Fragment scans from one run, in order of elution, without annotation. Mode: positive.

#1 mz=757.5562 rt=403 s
#m/z|rel_int
125.0171|0.04
205.1269|0.03
349.0928|0.02
377.2647|1.00
378.2727|0.15
379.2730|0.05
399.2462|0.02
401.2023|0.03
401.2633|0.11
402.2678|0.05
403.2815|0.76
403.8506|0.02
404.2868|0.12
405.2923|0.05

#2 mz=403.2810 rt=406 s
#m/z|rel_int
81.0704|0.01
83.0877|0.02
95.0883|0.02
113.1332|0.02
125.0181|0.06
140.0147|0.01
202.1633|0.02
210.1258|0.01
275.1716|0.02
284.2527|0.02
300.0525|0.01
337.2057|0.01
401.2655|0.28
403.2829|1.00

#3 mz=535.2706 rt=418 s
#m/z|rel_int
377.1783|0.03
391.1900|0.06
392.2020|0.03
405.2089|0.08
406.2150|0.04
419.2248|0.08
420.2290|0.03
421.2415|0.03
433.2215|0.04
435.2579|0.04
437.2630|0.04
447.2152|0.08
449.2352|0.05
535.2705|1.00

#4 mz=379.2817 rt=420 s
#m/z|rel_int
95.0462|0.04
95.0840|0.05
113.0589|0.09
125.0190|0.07
131.0020|0.05
135.1193|0.05
189.0063|0.07
219.2147|0.05
301.2509|0.04
337.1675|0.05
357.1912|0.05
377.2671|0.46
377.3000|0.30
379.2818|1.00

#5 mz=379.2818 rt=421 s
#m/z|rel_int
95.0870|0.05
113.0583|0.07
125.0190|0.06
131.0852|0.04
165.1672|0.06
167.0408|0.04
179.1019|0.05
189.1624|0.04
301.2529|0.06
341.1692|0.06
354.1946|0.05
377.2668|0.74
377.2990|0.35
379.2820|1.00

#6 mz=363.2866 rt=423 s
#m/z|rel_int
81.0338|0.08
85.0996|0.07
93.0698|0.17
94.0738|0.08
95.0905|0.10
109.0785|0.08
116.9254|0.07
121.1082|0.12
137.0929|0.08
247.0931|0.11
303.2577|0.10
361.3065|0.08
361.3356|0.07
363.2873|1.00

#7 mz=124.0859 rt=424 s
#m/z|rel_int
107.0617|0.17
124.0866|1.00

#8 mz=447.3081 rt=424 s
#m/z|rel_int
122.0697|0.08
165.0889|0.22
177.0603|0.09
195.0115|0.11
195.1745|0.10
264.1390|0.09
267.2501|0.09
311.3054|0.11
362.7737|0.08
425.2987|0.08
427.3664|0.10
428.3620|0.13
429.3482|0.12
447.3059|1.00

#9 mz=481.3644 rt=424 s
#m/z|rel_int
95.0853|0.09
123.0872|0.07
149.1123|0.08
170.9733|0.10
177.1235|0.08
182.9852|0.07
189.1230|0.09
262.9212|0.06
332.3331|0.08
353.3010|0.07
355.2080|0.11
365.3115|0.13
451.3093|0.07
481.3613|1.00

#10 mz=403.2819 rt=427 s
#m/z|rel_int
109.1014|0.01
110.1036|0.01
111.1183|0.01
125.0189|0.04
133.1040|0.01
163.1043|0.01
211.1492|0.01
213.1585|0.01
221.2006|0.01
324.3064|0.01
383.3360|0.01
390.7175|0.01
401.2653|0.26
403.2810|1.00

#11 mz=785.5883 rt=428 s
#m/z|rel_int
401.2703|0.12
402.2698|0.06
403.2817|1.00
404.2855|0.23
405.2952|0.44
406.3022|0.10

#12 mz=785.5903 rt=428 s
#m/z|rel_int
401.2628|0.08
403.2823|1.00
404.2859|0.26
405.2967|0.47
406.2979|0.08

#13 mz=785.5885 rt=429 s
#m/z|rel_int
401.2646|0.11
402.2695|0.03
403.2821|1.00
404.2845|0.28
405.2956|0.32
406.2979|0.07

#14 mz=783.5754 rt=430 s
#m/z|rel_int
311.1426|0.02
401.2641|0.13
402.2727|0.03
403.2823|1.00
404.2058|0.02
404.2858|0.19
405.2950|0.14
406.2958|0.05

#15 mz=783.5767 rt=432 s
#m/z|rel_int
124.0830|0.03
333.2256|0.02
401.2671|0.22
402.2661|0.09
403.2824|1.00
404.2813|0.35
405.2943|0.14
432.2417|0.02
551.1779|0.02
618.4690|0.02

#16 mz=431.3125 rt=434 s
#m/z|rel_int
97.0616|0.07
144.0914|0.06
155.0402|0.08
161.1334|0.06
162.0680|0.06
177.0903|0.07
195.0625|0.06
214.8759|0.08
217.1752|0.06
317.2444|0.06
342.2540|0.12
345.1599|0.09
413.3145|0.07
431.3144|1.00

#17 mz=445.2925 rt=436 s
#m/z|rel_int
85.0909|0.06
95.0826|0.05
107.0853|0.07
135.1107|0.05
155.0450|0.06
164.1536|0.08
189.1416|0.07
295.1168|0.05
303.2556|0.05
321.1545|0.06
384.2599|0.05
385.2682|0.09
406.1873|0.05
445.2913|1.00

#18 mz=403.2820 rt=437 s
#m/z|rel_int
123.1211|0.09
125.0184|0.24
174.0928|0.08
179.0753|0.06
213.1614|0.06
223.0734|0.05
260.2055|0.07
304.0127|0.06
342.2957|0.07
352.6824|0.06
383.3612|0.04
385.2857|0.06
401.2670|1.00
403.2847|0.96

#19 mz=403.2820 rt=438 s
#m/z|rel_int
113.0576|0.04
125.0197|0.05
149.1336|0.04
172.0700|0.04
192.1815|0.03
194.2013|0.04
232.1966|0.05
250.0488|0.05
277.1390|0.04
289.1584|0.04
291.2980|0.05
299.2347|0.04
401.2682|0.48
403.2835|1.00

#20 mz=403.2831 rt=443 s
#m/z|rel_int
82.0742|0.01
105.0701|0.01
128.0704|0.01
163.1026|0.01
241.1316|0.01
287.1476|0.01
299.2382|0.01
341.2457|0.02
401.2660|0.43
401.3265|0.01
403.2816|1.00

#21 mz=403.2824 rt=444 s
#m/z|rel_int
83.0108|0.03
85.1040|0.04
113.0606|0.05
122.1080|0.03
123.1167|0.03
125.0253|0.06
146.9804|0.02
150.1343|0.03
176.1563|0.04
238.0881|0.03
323.2737|0.03
401.2670|0.51
403.2848|1.00

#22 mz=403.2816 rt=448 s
#m/z|rel_int
95.0480|0.02
110.1025|0.02
125.0186|0.03
129.0708|0.03
133.1045|0.03
139.1007|0.02
207.1087|0.02
227.1983|0.02
253.1976|0.02
291.2598|0.02
401.1051|0.02
401.2705|0.17
401.4101|0.02
403.2837|1.00

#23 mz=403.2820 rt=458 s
#m/z|rel_int
125.0207|0.01
401.2668|0.28
403.2834|1.00

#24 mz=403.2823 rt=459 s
#m/z|rel_int
123.0419|0.01
125.0214|0.02
137.1257|0.01
219.1346|0.01
236.2481|0.01
307.2965|0.01
341.2462|0.01
344.1434|0.01
385.3645|0.01
400.4117|0.01
401.2677|0.24
403.2828|1.00

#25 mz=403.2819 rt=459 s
#m/z|rel_int
83.0862|0.04
123.0828|0.04
125.0179|0.06
149.1277|0.04
175.1534|0.04
183.1064|0.03
195.2038|0.06
198.0906|0.03
295.0467|0.02
399.0159|0.03
401.2200|0.03
401.2679|0.55
403.2831|1.00

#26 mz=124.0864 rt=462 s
#m/z|rel_int
107.0621|0.05
124.0868|1.00

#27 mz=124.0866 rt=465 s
#m/z|rel_int
107.0590|0.06
124.0860|1.00

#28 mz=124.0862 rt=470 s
#m/z|rel_int
123.0619|0.08
124.0346|0.13
124.0862|1.00

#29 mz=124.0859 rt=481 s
#m/z|rel_int
81.0564|0.07
83.0598|0.08
124.0870|1.00

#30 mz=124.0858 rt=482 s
#m/z|rel_int
123.0786|0.05
123.0987|0.11
123.9623|0.10
124.0396|0.11
124.0864|1.00

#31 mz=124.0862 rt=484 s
#m/z|rel_int
123.0784|0.12
124.0351|0.14
124.0846|1.00

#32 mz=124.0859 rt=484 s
#m/z|rel_int
123.0995|0.07
124.0371|0.11
124.0871|1.00

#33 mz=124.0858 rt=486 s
#m/z|rel_int
83.0609|0.07
95.0853|0.08
108.0632|0.04
124.0857|1.00

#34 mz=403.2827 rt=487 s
#m/z|rel_int
79.0587|0.02
125.0174|0.03
136.0752|0.02
188.0899|0.02
237.1086|0.01
299.2323|0.01
321.2782|0.02
343.2590|0.01
346.1240|0.01
394.8091|0.01
398.2180|0.01
401.2675|0.33
403.2826|1.00

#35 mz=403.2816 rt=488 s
#m/z|rel_int
172.9871|0.01
175.1447|0.02
178.9882|0.01
208.1178|0.01
213.1229|0.02
267.2241|0.01
291.1560|0.01
325.2590|0.01
329.1591|0.01
343.1341|0.02
375.1870|0.01
387.3067|0.01
401.2705|0.25
403.2815|1.00

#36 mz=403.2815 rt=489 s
#m/z|rel_int
76.0205|0.03
125.0220|0.02
173.0941|0.02
210.0637|0.02
217.1900|0.02
242.2598|0.02
267.1490|0.02
279.2460|0.02
290.0994|0.02
316.1132|0.02
401.1767|0.02
401.2078|0.03
401.2664|0.30
403.2816|1.00

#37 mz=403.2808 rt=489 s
#m/z|rel_int
117.0693|0.01
123.0407|0.01
124.9922|0.01
125.0185|0.03
125.1224|0.01
135.0730|0.01
191.1041|0.01
205.1425|0.01
381.4699|0.01
395.2428|0.01
399.3080|0.01
401.1706|0.01
401.2655|0.34
403.2809|1.00

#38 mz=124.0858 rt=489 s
#m/z|rel_int
83.0618|0.09
124.0866|1.00

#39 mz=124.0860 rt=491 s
#m/z|rel_int
84.0440|0.03
124.0871|1.00

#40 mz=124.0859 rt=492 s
#m/z|rel_int
123.0913|0.20
123.9633|0.12
124.0872|1.00

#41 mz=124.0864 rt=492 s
#m/z|rel_int
96.0429|0.05
124.0865|1.00

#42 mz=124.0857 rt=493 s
#m/z|rel_int
81.0440|0.04
83.0572|0.05
124.0857|1.00

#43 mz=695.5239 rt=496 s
#m/z|rel_int
81.0685|0.08
101.0651|0.05
173.1176|0.07
189.0875|0.08
199.1516|0.06
223.1215|0.06
339.2640|0.06
355.2434|0.05
445.3438|0.06
524.5114|0.08
545.3293|0.06
558.4868|0.06
653.3517|0.06
695.5248|1.00

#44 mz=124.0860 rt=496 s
#m/z|rel_int
83.0583|0.04
124.0869|1.00

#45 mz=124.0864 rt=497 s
#m/z|rel_int
84.0494|0.08
124.0870|1.00

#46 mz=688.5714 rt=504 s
#m/z|rel_int
240.2701|0.03
252.2681|0.09
256.2662|0.09
270.2779|0.15
271.2806|0.04
284.2912|0.05
288.2916|0.04
491.4997|0.03
508.5105|0.53
509.5128|0.21
510.5192|0.04
526.5190|1.00
527.5214|0.28
528.5231|0.06

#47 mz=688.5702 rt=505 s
#m/z|rel_int
240.2713|0.03
252.2708|0.08
253.2740|0.04
256.2620|0.08
270.2809|0.12
271.2808|0.03
284.3009|0.06
490.5012|0.05
508.5118|0.48
509.5106|0.12
526.5200|1.00
527.5192|0.38
528.5201|0.07
685.6120|0.03

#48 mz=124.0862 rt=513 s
#m/z|rel_int
83.0584|0.08
124.0858|1.00

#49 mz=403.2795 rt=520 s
#m/z|rel_int
125.0187|0.03
139.0716|0.02
175.1434|0.02
197.0739|0.03
207.0391|0.02
215.0171|0.03
229.1283|0.02
247.0829|0.03
257.1993|0.03
262.0953|0.03
362.1521|0.03
401.2654|0.22
401.3934|0.03
403.2779|1.00

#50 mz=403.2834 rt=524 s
#m/z|rel_int
121.0960|0.05
125.0246|0.17
183.0574|0.12
254.1026|0.05
315.1320|0.13
343.2708|0.08
401.2646|0.62
401.3711|0.09
403.2845|1.00

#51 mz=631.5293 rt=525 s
#m/z|rel_int
79.0568|0.01
128.0707|0.01
150.1383|0.01
265.2513|0.01
283.2636|0.03
299.2554|0.01
300.2679|0.01
321.2386|0.09
322.2393|0.01
323.2532|0.01
628.5019|0.02
629.4916|0.01
629.5788|0.01
631.5281|1.00

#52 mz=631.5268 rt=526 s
#m/z|rel_int
97.1033|0.01
123.1143|0.01
175.1325|0.01
265.2241|0.01
265.2571|0.01
283.2673|0.02
300.2641|0.01
311.2856|0.01
312.2976|0.01
321.2388|0.08
322.2490|0.02
323.2575|0.02
629.5105|0.01
631.5282|1.00

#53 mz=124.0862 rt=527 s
#m/z|rel_int
83.0598|0.12
124.0863|1.00

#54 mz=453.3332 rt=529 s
#m/z|rel_int
164.9989|0.09
187.0095|0.19
187.0357|1.00
188.0357|0.06
188.0558|0.06
203.0860|0.06
205.0437|0.09
267.1304|0.08
333.1996|0.08
351.2270|0.13
354.6542|0.05
363.1844|0.07
364.1861|0.09
421.1815|0.06

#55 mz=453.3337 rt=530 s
#m/z|rel_int
104.9964|0.05
111.0794|0.06
124.1174|0.05
133.0308|0.04
149.0159|0.04
187.0365|1.00
188.0385|0.06
191.0925|0.07
211.1240|0.05
279.1555|0.05
279.1894|0.05
323.1743|0.04
451.2807|0.04
453.3374|0.78

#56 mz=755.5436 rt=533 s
#m/z|rel_int
165.0498|0.14
182.0534|0.28
195.0621|0.28
214.0477|0.27
266.1473|0.20
345.1688|0.26
347.1827|1.00
348.2017|0.11
417.2572|0.12
418.2664|0.16
435.2729|0.18
436.2738|0.10
753.5216|0.14
755.5490|0.23

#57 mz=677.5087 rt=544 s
#m/z|rel_int
178.1355|0.03
206.0132|0.02
249.1097|0.03
266.2278|0.03
348.2451|0.02
397.2773|0.03
418.2310|0.02
435.2799|0.14
436.2897|0.03
590.4831|0.13
659.5027|0.04
660.5522|0.03
675.5634|0.09
677.5096|1.00

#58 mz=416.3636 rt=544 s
#m/z|rel_int
95.0832|0.05
96.0870|0.06
106.0450|0.07
122.0709|0.13
123.0787|0.10
150.0678|0.12
151.0746|1.00
152.0837|0.19
153.0862|0.06
168.0726|0.06
177.0943|0.13
178.0839|0.06
191.1098|0.07
416.3644|0.73

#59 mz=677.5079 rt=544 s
#m/z|rel_int
107.0779|0.03
109.1024|0.03
127.1439|0.03
165.0921|0.04
355.2734|0.04
373.2913|0.04
417.2763|0.05
435.2849|0.17
436.2699|0.03
590.4771|0.08
591.4561|0.04
675.4988|0.05
675.5550|0.05
677.5098|1.00

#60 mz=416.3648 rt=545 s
#m/z|rel_int
129.0733|0.10
135.0816|0.07
151.0759|0.58
152.0796|0.09
165.0901|0.09
166.0833|0.07
167.0672|0.08
172.0874|0.14
191.1038|0.19
214.1646|0.09
265.1446|0.07
357.0613|0.08
373.3162|0.07
416.3665|1.00

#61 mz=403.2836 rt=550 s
#m/z|rel_int
110.0546|0.02
125.0215|0.07
126.0741|0.02
149.0946|0.02
193.1544|0.03
199.1297|0.02
223.0885|0.02
327.1749|0.01
332.1072|0.02
341.2527|0.02
360.1001|0.02
373.3272|0.03
401.2687|0.37
403.2841|1.00

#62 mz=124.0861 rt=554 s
#m/z|rel_int
83.0599|0.15
124.0863|1.00

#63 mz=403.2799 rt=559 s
#m/z|rel_int
95.0843|0.12
183.0158|0.12
401.2660|0.74
403.2811|1.00

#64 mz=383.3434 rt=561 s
#m/z|rel_int
158.0862|0.01
171.0919|0.04
172.0980|0.01
174.1163|0.01
185.1082|0.02
186.1148|0.02
187.1226|0.12
188.1276|0.02
199.1216|0.03
200.1285|0.02
213.1380|0.03
368.3208|0.01
381.3311|0.03
383.3441|1.00

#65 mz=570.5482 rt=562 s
#m/z|rel_int
83.0861|0.03
266.2864|0.14
268.2635|0.06
284.2960|0.26
285.2976|0.05
286.2733|0.03
302.3051|0.08
326.3086|0.03
534.5286|0.16
535.5229|0.05
552.5369|1.00
553.5411|0.33
554.5430|0.05
570.5479|0.66

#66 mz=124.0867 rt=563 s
#m/z|rel_int
83.0563|0.05
124.0870|1.00

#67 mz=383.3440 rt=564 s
#m/z|rel_int
171.0931|0.02
172.0997|0.02
173.1063|0.01
174.1147|0.01
185.1082|0.02
186.1152|0.06
187.1230|0.21
188.1266|0.02
199.1230|0.03
200.1304|0.02
213.1385|0.03
368.3202|0.02
383.3442|1.00

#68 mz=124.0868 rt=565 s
#m/z|rel_int
81.0527|0.05
107.0578|0.05
124.0882|1.00

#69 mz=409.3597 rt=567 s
#m/z|rel_int
131.0733|0.05
171.0882|0.04
172.0988|0.12
184.0999|0.04
185.1084|0.03
186.1165|0.12
187.1243|0.52
197.1069|0.05
199.1209|0.13
200.1293|0.06
213.1402|0.13
394.3252|0.03
394.3562|0.03
409.3621|1.00

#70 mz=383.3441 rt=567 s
#m/z|rel_int
171.0916|0.06
172.1000|0.06
173.1069|0.03
174.1166|0.02
185.1077|0.07
186.1158|0.17
187.1230|0.56
188.1256|0.07
199.1230|0.07
200.1301|0.05
213.1380|0.05
214.1450|0.02
368.3215|0.05
383.3443|1.00

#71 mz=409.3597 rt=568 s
#m/z|rel_int
171.0913|0.05
172.0983|0.07
185.1061|0.06
186.1134|0.11
187.1214|0.45
188.1274|0.05
197.1063|0.03
199.1247|0.21
200.1290|0.13
211.1178|0.04
213.1412|0.12
394.3419|0.04
395.3391|0.05
409.3578|1.00

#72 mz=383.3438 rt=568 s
#m/z|rel_int
146.0918|0.02
157.0735|0.03
171.0922|0.08
172.1012|0.13
173.1075|0.13
185.1091|0.08
186.1169|0.10
187.1233|0.40
188.1253|0.04
199.1225|0.10
200.1331|0.04
213.1386|0.05
227.1568|0.02
383.3450|1.00

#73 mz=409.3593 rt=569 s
#m/z|rel_int
131.0713|0.08
170.0833|0.09
171.1055|0.07
174.1252|0.06
185.1086|0.10
186.1141|0.10
187.1233|0.77
188.1236|0.11
199.1268|0.26
200.1352|0.11
201.1374|0.06
213.1427|0.17
214.1500|0.06
409.3585|1.00

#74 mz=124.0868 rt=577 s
#m/z|rel_int
83.0588|0.11
124.0868|1.00

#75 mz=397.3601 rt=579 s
#m/z|rel_int
146.0931|0.01
171.0945|0.01
172.0985|0.02
185.1053|0.02
186.1148|0.03
187.1237|0.22
188.1257|0.01
198.1117|0.02
200.1349|0.03
213.1362|0.02
251.2218|0.01
382.3299|0.02
395.3393|0.02
397.3599|1.00

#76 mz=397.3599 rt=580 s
#m/z|rel_int
171.0894|0.02
172.0988|0.01
173.1071|0.01
185.1025|0.02
186.1149|0.08
187.0843|0.01
187.1235|0.23
188.1267|0.03
199.1234|0.06
200.1275|0.01
213.1408|0.02
236.2357|0.01
382.3385|0.02
397.3590|1.00

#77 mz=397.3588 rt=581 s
#m/z|rel_int
170.0972|0.01
171.0933|0.02
172.1015|0.02
174.1134|0.01
185.1107|0.01
186.1177|0.04
187.1234|0.24
188.1275|0.02
199.1197|0.01
200.1301|0.01
213.1381|0.03
382.3336|0.02
395.2301|0.01
397.3587|1.00

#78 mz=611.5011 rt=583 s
#m/z|rel_int
128.0688|0.02
264.2548|0.02
281.2960|0.02
299.3111|0.06
310.3082|0.03
327.3455|0.03
331.2550|0.03
331.3182|0.02
337.1804|0.03
369.3139|0.04
412.3225|0.02
565.5731|0.04
608.5568|0.02
611.5045|1.00

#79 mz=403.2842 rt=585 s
#m/z|rel_int
122.0592|0.03
125.0207|0.08
126.0225|0.04
183.0644|0.03
224.1835|0.03
233.1133|0.02
257.1109|0.03
267.0888|0.03
363.0278|0.05
398.4301|0.02
400.2593|0.03
401.2660|0.51
403.2834|1.00

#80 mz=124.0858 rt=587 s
#m/z|rel_int
83.0611|0.12
124.0869|1.00

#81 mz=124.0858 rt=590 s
#m/z|rel_int
81.0566|0.03
83.0537|0.02
84.0434|0.04
124.0854|1.00

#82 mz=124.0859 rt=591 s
#m/z|rel_int
83.0591|0.04
83.0752|0.05
107.0602|0.03
124.0859|1.00

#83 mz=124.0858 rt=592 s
#m/z|rel_int
83.0579|0.05
107.0642|0.04
124.0858|1.00

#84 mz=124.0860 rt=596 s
#m/z|rel_int
107.0600|0.07
124.0862|1.00

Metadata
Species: Homo sapiens
Mass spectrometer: maXis
Extract: methanol-water (1:1)
Clinical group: healthy
Method: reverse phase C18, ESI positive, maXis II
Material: feces
Study: twin study
Tags: fecal, NAFLD, twins
